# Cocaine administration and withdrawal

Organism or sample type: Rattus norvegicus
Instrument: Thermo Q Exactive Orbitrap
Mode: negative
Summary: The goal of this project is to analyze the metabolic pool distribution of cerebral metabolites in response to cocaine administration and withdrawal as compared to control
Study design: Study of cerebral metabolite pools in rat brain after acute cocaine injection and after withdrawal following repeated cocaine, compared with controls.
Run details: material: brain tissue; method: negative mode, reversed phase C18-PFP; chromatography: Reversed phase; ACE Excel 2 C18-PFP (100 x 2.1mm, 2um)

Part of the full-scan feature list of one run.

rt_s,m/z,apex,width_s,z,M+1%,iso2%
36,586.5,1.8e4,3,-,-,-
36,143.1,1.7e4,3,-,-,-
36,593.8,1.4e4,2,-,-,-
37,386.9,5.8e4,3,-,-,-
37,504.9,4.0e4,2,-,-,-
37,336.0,3.1e4,2,-,-,-
37,592.9,2.0e4,2,-,-,-
37,254.0,1.4e4,2,-,-,-
37,436.9,1.3e4,2,-,-,-
37,240.0,1.2e4,2,-,-,-
37,162.0,1.0e4,2,-,-,-
37,121.1,8.5e3,2,-,-,-
37,790.6,6.7e3,2,-,-,-
37,128.0,5.2e4,2,-,-,-
37,475.9,4.8e4,2,-,-,-
37,528.6,4.0e4,5,-,-,-
37,241.1,3.4e4,2,-,-,-
37,157.0,2.5e4,2,-,-,-
37,318.2,2.2e4,2,-,-,-
37,633.9,2.0e4,2,-,-,-
37,558.9,1.5e4,3,-,-,-
37,574.0,1.4e4,3,-,-,-
37,531.9,1.0e4,3,-,-,-
37,530.8,8.2e3,2,-,-,-
37,856.0,7.5e3,2,-,-,-
37,422.2,6.6e3,3,-,-,-
37,218.1,6.2e4,2,-,-,-
37,193.1,4.7e4,2,-,-,-
37,329.1,3.9e4,2,-,-,-
37,160.1,3.6e4,2,-,-,-
37,287.0,3.4e4,6,-,-,-
37,592.0,3.2e4,4,-,-,-
37,426.9,3.1e4,2,1,17,-
37,257.0,2.6e4,3,-,-,-
37,565.1,2.4e4,3,-,-,-
37,613.9,2.0e4,5,-,-,-
37,470.0,1.8e4,6,-,-,-
37,850.0,1.3e4,3,-,-,-
37,154.1,1.1e4,2,-,-,-
37,658.9,8.2e3,3,-,-,-
37,796.9,6.2e3,2,-,-,-
38,308.1,5.0e4,2,-,-,-
38,207.1,2.7e4,2,-,-,-
38,159.0,2.6e4,2,-,-,-
38,323.1,2.3e4,2,-,-,-
38,369.1,2.0e4,2,-,-,-
38,302.2,1.6e4,2,-,-,-
38,190.1,1.6e4,2,-,-,-
38,220.1,1.4e4,1,-,-,-
38,234.1,6.4e3,2,-,-,-
38,402.9,6.1e3,3,-,-,-
38,309.1,2.4e4,2,-,-,-
38,501.9,2.4e4,2,-,-,-
38,204.0,2.4e4,2,-,-,-
38,253.1,2.2e4,4,-,-,-
38,364.1,2.2e4,2,-,-,-
39,606.0,5.5e4,2,-,-,-
39,271.1,4.0e4,2,-,-,-
39,217.0,2.8e4,2,-,-,-
39,249.0,2.8e4,3,-,-,-
39,266.1,2.4e4,5,-,-,-
39,198.1,2.1e4,3,-,-,-
39,413.0,2.0e4,2,-,-,-
39,480.9,1.7e4,4,-,-,-
39,221.1,1.6e4,1,-,-,-
39,131.0,6.0e4,3,-,-,-
39,224.0,5.3e4,3,-,-,-
39,361.0,5.3e4,5,-,-,-
39,228.9,5.0e4,3,-,-,-
39,251.0,4.4e4,5,-,-,-
39,208.0,4.4e4,4,-,-,-
39,329.8,4.0e4,2,-,-,-
39,377.0,4.0e4,2,-,-,-
39,644.0,3.7e4,4,1,46,-
39,320.0,3.3e4,4,-,-,-
39,295.9,2.9e4,2,-,-,-
39,692.0,2.8e4,4,-,-,-
39,172.0,2.8e4,3,-,-,-
39,929.0,2.8e4,3,-,-,-
39,292.0,2.6e4,2,-,-,-
39,393.0,2.5e4,5,-,-,-
39,371.0,2.4e4,5,-,-,-
39,726.8,2.4e4,3,-,-,-
39,230.0,2.4e4,5,-,-,-
39,586.7,2.3e4,4,-,-,-
39,601.0,2.3e4,3,-,-,-
39,489.0,2.2e4,4,-,-,-
39,646.0,2.2e4,4,-,-,-
39,819.0,2.1e4,3,-,-,-
39,741.9,2.1e4,2,-,-,-
39,795.0,2.1e4,4,-,-,-
39,507.8,2.1e4,4,-,-,-
39,503.0,2.0e4,2,-,-,-
39,770.6,2.0e4,4,-,-,-
39,722.0,1.9e4,3,-,-,-
39,470.8,1.9e4,3,-,-,-
39,485.8,1.9e4,1,-,-,-
39,294.0,1.9e4,3,-,-,-
39,732.7,1.8e4,2,-,-,-
39,758.1,1.8e4,4,-,-,-
